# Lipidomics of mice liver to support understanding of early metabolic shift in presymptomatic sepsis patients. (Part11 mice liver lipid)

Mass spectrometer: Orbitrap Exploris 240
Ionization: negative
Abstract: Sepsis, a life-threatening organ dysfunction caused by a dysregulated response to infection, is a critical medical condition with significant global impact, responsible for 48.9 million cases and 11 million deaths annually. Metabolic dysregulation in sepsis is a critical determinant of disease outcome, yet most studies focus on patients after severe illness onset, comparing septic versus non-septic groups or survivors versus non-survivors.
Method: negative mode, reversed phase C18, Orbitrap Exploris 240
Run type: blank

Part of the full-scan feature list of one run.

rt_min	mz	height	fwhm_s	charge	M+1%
20.87	393.894	7.1e4	59	-	-
20.90	733.831	6.1e4	13	-	-
20.91	475.886	7.8e4	62	-	-
20.91	201.941	6.2e4	18	-	-
20.92	435.894	2.3e5	104	-	-
20.92	444.939	8.4e4	9	-	-
20.92	381.958	6.0e4	22	-	-
20.94	394.890	3.4e5	3	-	-
20.94	326.903	1.6e5	2	-	-
20.94	530.866	9.4e4	4	-	-
20.95	636.827	2.0e5	70	-	-
20.95	299.919	1.5e5	156	-	-
20.95	638.824	1.1e5	61	-	-
20.95	561.840	7.9e4	4	-	-
20.95	425.865	7.8e4	11	-	-
20.96	306.919	6.7e5	209	1	7
20.96	605.888	2.5e5	105	-	-
20.96	500.852	1.7e5	166	-	-
20.96	595.859	1.6e5	130	-	-
20.96	706.812	1.0e5	23	-	-
20.96	357.877	9.6e4	14	-	-
20.96	762.773	6.5e4	5	-	-
20.96	596.839	6.3e4	20	-	-
20.96	516.826	6.1e4	3	-	-
20.97	238.932	5.0e5	262	-	-
20.97	374.906	4.5e5	165	-	-
20.97	367.906	3.3e5	152	-	-
20.97	537.901	2.4e5	106	-	-
20.97	444.891	1.5e5	109	-	-
20.97	526.855	1.3e5	92	-	-
20.97	639.856	1.3e5	9	-	-
20.97	867.806	1.1e5	11	-	-
20.97	908.775	1.1e5	9	-	-
20.97	1003.779	1.1e5	7	-	-
20.97	774.800	1.0e5	7	-	-
20.97	652.802	8.8e4	4	-	-
20.97	665.843	7.0e4	17	-	-
20.98	510.881	5.7e5	86	-	-
20.98	442.894	5.3e5	111	-	-
20.98	714.843	4.5e5	8	1	13
20.98	503.881	2.5e5	39	1	22
20.98	568.840	2.2e5	105	-	-
20.98	662.831	2.1e5	5	-	-
20.98	673.874	2.1e5	32	-	-
20.98	512.878	1.9e5	96	-	-
20.98	648.853	1.8e5	17	-	-
20.98	376.903	1.6e5	70	-	-
20.98	741.860	1.6e5	11	-	-
20.98	809.846	1.6e5	7	-	-
20.98	704.814	1.6e5	89	-	-
20.98	840.788	1.5e5	5	-	-
20.98	571.868	1.5e5	12	-	-
20.98	643.850	1.5e5	8	-	-
20.98	731.832	1.3e5	82	-	-
20.98	920.804	1.2e5	6	-	-
20.98	799.819	1.2e5	8	-	-
20.98	216.937	1.1e5	8	-	-
20.98	976.762	1.0e5	10	-	-
20.98	842.787	1.0e5	11	-	-
20.98	488.886	8.7e4	5	-	-
20.98	843.818	7.5e4	7	-	-
20.98	679.850	6.3e4	8	-	-
20.99	578.869	6.1e5	74	1	13
20.99	646.856	5.1e5	22	-	-
20.99	782.830	4.2e5	5	1	15
20.99	850.817	3.4e5	6	-	-
20.99	918.804	2.6e5	5	-	-
20.99	352.912	1.6e5	7	-	-
20.99	507.875	1.5e5	7	-	-
20.99	692.848	1.5e5	4	-	-
20.99	779.824	1.4e5	7	-	-
20.99	379.931	1.3e5	4	-	-
20.99	431.930	1.2e5	8	-	-
20.99	711.838	1.2e5	5	-	-
20.99	420.899	1.1e5	2	-	-
20.99	935.791	1.0e5	5	-	-
20.99	800.804	1.0e5	3	-	-
20.99	757.834	9.9e4	9	-	-
20.99	804.817	9.0e4	9	-	-
20.99	707.844	8.5e4	16	-	-
20.99	284.925	7.9e4	4	-	-
20.99	773.806	7.3e4	5	-	-
21.00	792.860	1.1e6	5	1	15
21.00	634.890	6.4e5	7	1	20
21.00	498.915	4.5e5	7	1	23
21.00	770.865	3.6e5	6	1	34
21.00	343.995	2.8e5	14	-	-
21.00	1064.811	2.7e5	3	-	-
21.00	986.793	2.2e5	5	-	-
21.00	906.840	2.1e5	5	-	-
21.00	371.901	2.1e5	7	-	-
21.00	1042.815	2.0e5	4	-	-
21.00	201.071	1.7e5	5	-	-
21.00	227.967	1.7e5	10	-	-
21.00	760.835	1.5e5	5	-	-
21.00	624.861	1.4e5	7	-	-
21.00	402.884	1.4e5	4	-	-
21.00	868.794	1.4e5	7	-	-
21.00	896.810	1.4e5	5	-	-
21.00	556.874	1.3e5	7	-	-
21.00	852.818	1.3e5	7	-	-
21.00	964.797	1.1e5	7	-	-
21.00	830.824	9.4e4	3	-	-
21.00	893.805	9.2e4	9	-	-
21.00	983.786	8.7e4	5	-	-
21.00	215.868	8.3e4	6	-	-
21.00	1190.752	7.7e4	3	-	-
21.00	410.934	7.2e4	6	-	-
21.00	553.874	7.1e4	49	-	-
21.00	694.846	6.1e4	6	-	-
21.01	316.948	2.8e6	8	1	7
21.01	520.910	2.4e6	7	1	9
21.01	452.922	2.2e6	7	1	9
21.01	656.885	1.6e6	7	1	13
21.01	362.941	1.5e6	8	1	20
21.01	724.872	1.2e6	6	1	14
21.01	672.858	6.4e5	6	-	-
21.01	808.833	5.7e5	5	-	-
21.01	876.820	4.5e5	5	1	32
21.01	702.877	4.0e5	7	1	30
21.01	928.834	3.8e5	5	-	-
21.01	922.816	3.3e5	6	1	29
21.01	838.853	2.6e5	6	1	31
21.01	439.888	2.2e5	5	-	-
21.01	960.781	2.0e5	5	1	55
21.01	203.074	1.6e5	6	-	-
21.01	1080.783	1.6e5	4	-	-
21.01	1058.790	1.5e5	6	-	-
21.01	916.799	1.3e5	7	-	-
21.01	988.793	1.3e5	4	-	-
21.01	1132.798	1.3e5	6	-	-
21.01	1148.771	1.2e5	3	-	-
21.01	1194.765	1.1e5	7	-	-
21.01	689.847	1.1e5	10	-	-
21.01	552.858	9.8e4	7	-	-
21.01	936.781	9.1e4	8	-	-
21.01	546.909	9.0e4	3	-	-
21.01	847.811	8.7e4	7	-	-
21.01	347.003	8.5e4	7	-	-
21.01	1200.789	8.2e4	5	-	-
21.01	1052.773	8.1e4	6	-	-
21.01	528.852	8.0e4	7	-	-
21.01	1117.757	7.8e4	4	-	-
21.01	227.494	7.4e4	9	-	-
21.01	924.756	7.3e4	11	-	-
21.01	997.760	7.2e4	7	-	-
21.01	354.909	6.9e4	10	-	-
21.01	788.778	6.7e4	24	-	-
21.01	432.926	5.9e4	7	-	-
21.02	248.960	3.4e6	10	1	4
21.02	588.897	2.2e6	7	1	13
21.02	384.935	2.1e6	7	1	9
21.02	202.079	1.2e6	10	1	12
21.02	860.847	7.7e5	5	1	12
21.02	604.871	7.0e5	6	-	-
21.02	536.884	6.5e5	6	-	-
21.02	740.846	6.2e5	5	-	-
21.02	566.903	5.8e5	7	1	27
21.02	468.896	5.2e5	5	-	-
21.02	430.928	4.7e5	7	-	-
21.02	944.808	3.7e5	5	1	29
21.02	203.087	3.4e5	9	-	-
21.02	996.823	3.3e5	5	-	-
21.02	798.809	2.8e5	8	-	-
21.02	730.822	2.7e5	8	-	-
21.02	400.909	2.3e5	7	-	-
21.02	332.922	2.3e5	5	-	-
21.02	1012.797	2.3e5	5	1	33
21.02	990.804	2.2e5	5	1	57
21.02	802.817	2.1e5	6	1	41
21.02	756.820	2.1e5	5	-	-
21.02	1002.773	2.0e5	5	-	-
21.02	824.808	1.9e5	5	1	50
21.02	1070.759	1.8e5	6	1	60
21.02	1142.751	1.8e5	5	-	-
21.02	844.803	1.7e5	8	-	-
21.02	974.827	1.7e5	5	-	-
21.02	530.867	1.5e5	6	-	-
21.02	1126.780	1.4e5	3	-	-
21.02	1074.766	1.3e5	6	1	77
21.02	688.833	1.3e5	7	-	-
21.02	980.777	1.3e5	7	-	-
21.02	1188.737	1.2e5	4	-	-
21.02	900.822	1.2e5	4	-	-
21.02	1122.766	1.2e5	6	-	-
21.02	620.845	1.2e5	6	-	-
21.02	606.872	1.1e5	5	-	-
21.02	1166.752	1.1e5	4	-	-
21.02	575.863	1.0e5	8	-	-
21.02	408.933	9.9e4	5	-	-
21.02	872.808	9.6e4	5	-	-
21.02	614.896	7.8e4	5	-	-
21.02	406.880	7.5e4	7	-	-
21.02	846.801	7.5e4	5	-	-
21.02	732.816	7.2e4	7	-	-
21.02	750.806	7.1e4	10	-	-
21.02	647.860	7.0e4	9	-	-
21.02	264.934	6.8e4	8	-	-
21.02	1128.723	6.2e4	6	-	-
21.02	538.883	5.9e4	6	-	-
21.03	294.953	1.1e6	9	1	16
21.03	226.966	9.6e5	11	-	-
21.03	582.880	6.8e5	7	1	16
21.03	718.854	6.3e5	5	1	17
21.03	650.867	5.6e5	7	1	22
21.03	786.841	4.8e5	6	1	26
21.03	446.905	4.6e5	8	-	-
21.03	854.828	3.8e5	6	1	30
21.03	734.829	2.5e5	5	-	-
21.03	866.797	2.5e5	8	-	-
21.03	662.840	2.4e5	5	-	-
21.03	666.841	1.9e5	7	-	-
21.03	1006.777	1.9e5	5	-	-
21.03	792.796	1.8e5	8	-	-
21.03	814.788	1.8e5	5	-	-
21.03	870.802	1.8e5	7	-	-
21.03	950.763	1.7e5	7	-	-
21.03	1028.770	1.6e5	3	1	63
21.03	1138.750	1.4e5	3	-	-
21.03	892.794	1.4e5	6	-	-
21.03	828.822	1.4e5	6	-	-
21.03	628.873	1.3e5	11	-	-
21.03	696.861	1.3e5	9	-	-
21.03	766.852	9.3e4	5	-	-
21.03	919.809	9.0e4	5	-	-
21.03	876.761	8.6e4	7	-	-
21.03	500.915	8.6e4	6	-	-
21.03	1004.774	8.1e4	4	-	-
21.03	682.883	7.8e4	6	-	-
21.03	886.779	7.0e4	7	-	-
21.03	1048.767	6.7e4	5	-	-
21.05	378.918	7.0e5	9	-	-
21.05	514.893	6.3e5	7	-	-
21.05	934.785	2.4e5	7	-	-
21.05	598.854	2.1e5	7	-	-
21.05	776.815	1.8e5	7	-	-
21.05	708.829	1.7e5	9	1	39
21.05	882.775	1.7e5	7	-	-
21.05	860.784	1.7e5	5	-	-
21.05	938.790	1.7e5	8	-	-
21.05	912.789	1.5e5	8	-	-
21.05	678.815	1.4e5	5	-	-
21.05	1018.751	1.2e5	5	-	-
21.05	560.886	1.1e5	17	-	-
21.05	1064.745	1.1e5	7	-	-
21.05	746.800	9.5e4	7	-	-
21.05	984.785	8.9e4	7	-	-
21.05	962.790	8.8e4	5	-	-
21.05	832.835	8.7e4	7	-	-
21.05	848.812	8.7e4	9	-	-
21.05	818.790	8.1e4	5	-	-
21.05	831.830	7.9e4	4	-	-
21.05	476.920	6.0e4	7	-	-
21.06	310.931	3.4e5	19	-	-
21.06	594.855	2.7e5	5	-	-
21.06	390.892	2.4e5	8	-	-
21.06	526.867	2.2e5	5	-	-
21.06	458.880	2.2e5	7	-	-
21.06	228.964	1.5e5	11	-	-
21.06	764.847	1.3e5	6	-	-
21.06	712.837	1.2e5	9	-	-
21.06	996.761	1.2e5	7	-	-
21.06	992.742	8.7e4	8	-	-
21.06	474.853	8.4e4	5	-	-
21.06	894.804	7.8e4	6	-	-
21.06	260.983	7.6e4	7	-	-
21.07	780.825	1.1e5	11	-	-
21.07	396.891	1.0e5	11	-	-
21.07	838.788	8.1e4	3	-	-
21.07	544.908	6.5e4	8	-	-
21.08	322.904	2.7e5	9	-	-
21.08	928.774	1.5e5	8	-	-
21.08	644.850	1.4e5	11	-	-
21.08	640.842	1.3e5	9	-	-
21.08	572.856	1.1e5	8	-	-
21.08	391.888	8.9e4	5	-	-
21.08	436.883	8.4e4	8	-	-
21.08	740.785	7.8e4	6	-	-
21.08	770.802	6.9e4	6	-	-
21.08	600.808	6.7e4	5	-	-
21.08	1012.735	6.7e4	7	-	-
21.08	462.879	6.5e4	11	-	-
21.08	668.798	6.4e4	3	-	-
21.08	1058.728	6.2e4	5	-	-
21.08	906.778	6.1e4	8	-	-
21.08	782.776	6.1e4	4	-	-
21.09	254.917	3.3e5	9	-	-
21.09	656.825	1.8e5	8	-	-
21.09	724.811	1.6e5	9	-	-
21.09	588.836	1.5e5	9	-	-
21.09	520.849	1.3e5	11	-	-
21.09	452.862	1.2e5	13	-	-
21.09	464.836	7.5e4	5	-	-
21.09	672.799	6.8e4	8	-	-
21.09	990.743	6.5e4	3	-	-
21.09	934.727	6.4e4	7	-	-
21.10	260.873	7.7e4	12	-	-
21.10	854.769	7.1e4	11	-	-
21.10	728.812	5.9e4	11	-	-
21.11	420.841	2.5e5	5	-	-
21.11	204.940	1.1e5	15	-	-
21.11	202.940	8.0e4	17	-	-
21.11	808.773	6.7e4	7	-	-
21.12	702.815	7.1e4	12	-	-
21.13	200.859	6.5e4	8	-	-
21.14	566.841	7.0e4	14	-	-
21.16	384.874	1.2e5	15	-	-
21.17	235.926	8.5e5	13	1	6
21.17	239.949	7.9e5	3	-	-
21.17	500.784	5.1e5	4	-	-
21.17	225.897	5.1e5	6	-	-
21.17	660.709	4.5e5	4	-	-
21.17	469.781	4.3e5	4	-	-
21.17	217.865	3.4e5	3	-	-
21.17	352.853	3.4e5	3	-	-
21.17	557.834	3.2e5	5	-	-
21.17	241.946	2.5e5	4	-	-
21.17	227.894	1.9e5	5	-	-
21.17	502.780	1.8e5	5	-	-
21.17	231.918	1.7e5	7	-	-
21.17	262.955	1.0e5	4	-	-
21.17	238.875	9.5e4	6	-	-
21.17	313.968	9.4e4	5	-	-
21.17	225.799	9.3e4	8	-	-
21.17	307.936	9.1e4	5	-	-
21.17	416.846	8.7e4	6	-	-
21.17	410.812	8.7e4	10	-	-
21.17	201.941	8.2e4	12	-	-
21.17	537.768	8.0e4	5	-	-
21.17	304.870	7.0e4	6	-	-
21.17	342.825	6.7e4	5	-	-
21.17	634.829	6.6e4	11	-	-
21.17	568.772	6.3e4	7	-	-
21.17	219.862	6.1e4	7	-	-
21.18	492.898	1.2e5	19	-	-
21.18	718.793	6.7e4	13	-	-
21.18	696.798	6.3e4	21	-	-
21.19	272.959	1.6e5	24	-	-
21.19	232.922	6.0e4	18	-	-
21.19	274.957	5.9e4	13	-	-
21.20	249.978	1.1e6	3	-	-
21.20	205.988	2.1e5	4	-	-
21.20	252.927	1.4e5	11	-	-
21.20	247.983	6.7e4	6	-	-
21.21	229.921	2.0e5	9	-	-
21.22	576.863	1.5e5	21	-	-
21.22	424.911	1.1e5	26	-	-
21.22	582.820	9.5e4	18	-	-
21.22	780.763	6.4e4	12	-	-
21.23	204.957	1.4e5	34	-	-
21.23	650.807	7.5e4	16	-	-
21.23	622.857	7.2e4	26	-	-
21.27	514.833	1.1e5	32	-	-
21.27	712.777	7.3e4	18	-	-
21.28	628.811	7.7e4	18	-	-
21.50	582.759	6.4e4	32	-	-
